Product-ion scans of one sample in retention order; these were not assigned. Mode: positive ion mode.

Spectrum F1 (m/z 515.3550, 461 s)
# minor (4–15 %)
479.2448 / 123.9433 / 145.0739 / 251.0499
# major (15–50 %)
280.9244 / 470.9893 / 154.0621 / 219.2069 / 342.1378 / 85.0974 / 349.9711 / 161.0695 / 513.4075
# dominant (> 50 %)
515.3579

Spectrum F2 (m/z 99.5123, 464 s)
# major (15–50 %)
97.0093
# dominant (> 50 %)
99.5150

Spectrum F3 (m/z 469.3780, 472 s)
# major (15–50 %)
147.0778 / 308.1908 / 224.0757 / 449.3778 / 206.0863 / 467.3687 / 211.0392 / 263.2823 / 286.0357 / 161.1350 / 421.7650 / 452.7112 / 174.9699
# dominant (> 50 %)
469.3802

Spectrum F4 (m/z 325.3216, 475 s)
# major (15–50 %)
284.2985 / 256.1476 / 285.2982 / 171.0972 / 184.8821 / 286.2852 / 85.1031 / 241.1141 / 283.3259 / 323.3101 / 237.1175 / 241.1975 / 229.1401
# dominant (> 50 %)
325.3245

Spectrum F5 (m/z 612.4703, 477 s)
# major (15–50 %)
541.2407 / 279.2539 / 254.0164 / 372.0404 / 214.0071 / 380.3737 / 430.8368 / 512.2095 / 527.1202 / 170.0166 / 136.0726 / 292.1100
# dominant (> 50 %)
612.4773 / 406.3344

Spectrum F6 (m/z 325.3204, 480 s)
# minor (4–15 %)
323.1812 / 214.1261 / 181.9359 / 266.2161 / 205.1909 / 323.2992 / 261.8902 / 267.1512 / 256.9460 / 266.0831
# major (15–50 %)
303.2957 / 177.1646 / 284.2963
# dominant (> 50 %)
325.3200

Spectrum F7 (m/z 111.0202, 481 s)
# trace (≤ 4 %)
77.8910
# minor (4–15 %)
108.9913 / 100.0439
# major (15–50 %)
100.0097 / 88.9998 / 109.0177 / 74.9400 / 97.9549
# dominant (> 50 %)
111.0224 / 97.0087 / 88.0039 / 98.0091

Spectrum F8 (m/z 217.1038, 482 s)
# trace (≤ 4 %)
120.0911 / 194.2202
# major (15–50 %)
175.9836 / 201.1130
# dominant (> 50 %)
217.1051

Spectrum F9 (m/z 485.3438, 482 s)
# minor (4–15 %)
124.9300 / 418.3415 / 237.1594 / 125.0967 / 176.0812 / 401.2096 / 263.9824 / 346.7900 / 419.2365
# major (15–50 %)
483.3786 / 335.9575 / 265.1595 / 123.1144
# dominant (> 50 %)
485.3438

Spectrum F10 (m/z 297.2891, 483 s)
# minor (4–15 %)
255.2882
# major (15–50 %)
239.2379 / 254.2854 / 257.2434 / 275.2552 / 156.0745 / 227.2530 / 123.1188 / 202.8706 / 237.0859 / 233.9341 / 228.8834 / 281.2870
# dominant (> 50 %)
297.2907

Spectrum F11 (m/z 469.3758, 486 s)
# minor (4–15 %)
443.2342 / 353.3556 / 322.3061 / 287.1804 / 412.2600
# major (15–50 %)
136.0770 / 232.1223 / 404.2499 / 284.8093 / 335.0035 / 190.9041 / 140.0436 / 285.1751
# dominant (> 50 %)
469.3771

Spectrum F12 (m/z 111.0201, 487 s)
# major (15–50 %)
100.0120 / 97.0078 / 101.9481 / 94.0629 / 101.0807 / 111.0182
# dominant (> 50 %)
106.0168 / 89.0017 / 88.0048 / 98.0081 / 105.0161

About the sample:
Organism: Pan troglodytes
Instrument: maXis
Preparation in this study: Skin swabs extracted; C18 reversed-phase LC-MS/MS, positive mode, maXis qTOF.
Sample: material: skin swab; method: C18 reversed-phase, positive mode, maXis
Study: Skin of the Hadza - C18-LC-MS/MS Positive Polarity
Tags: food, honey, plants, environment
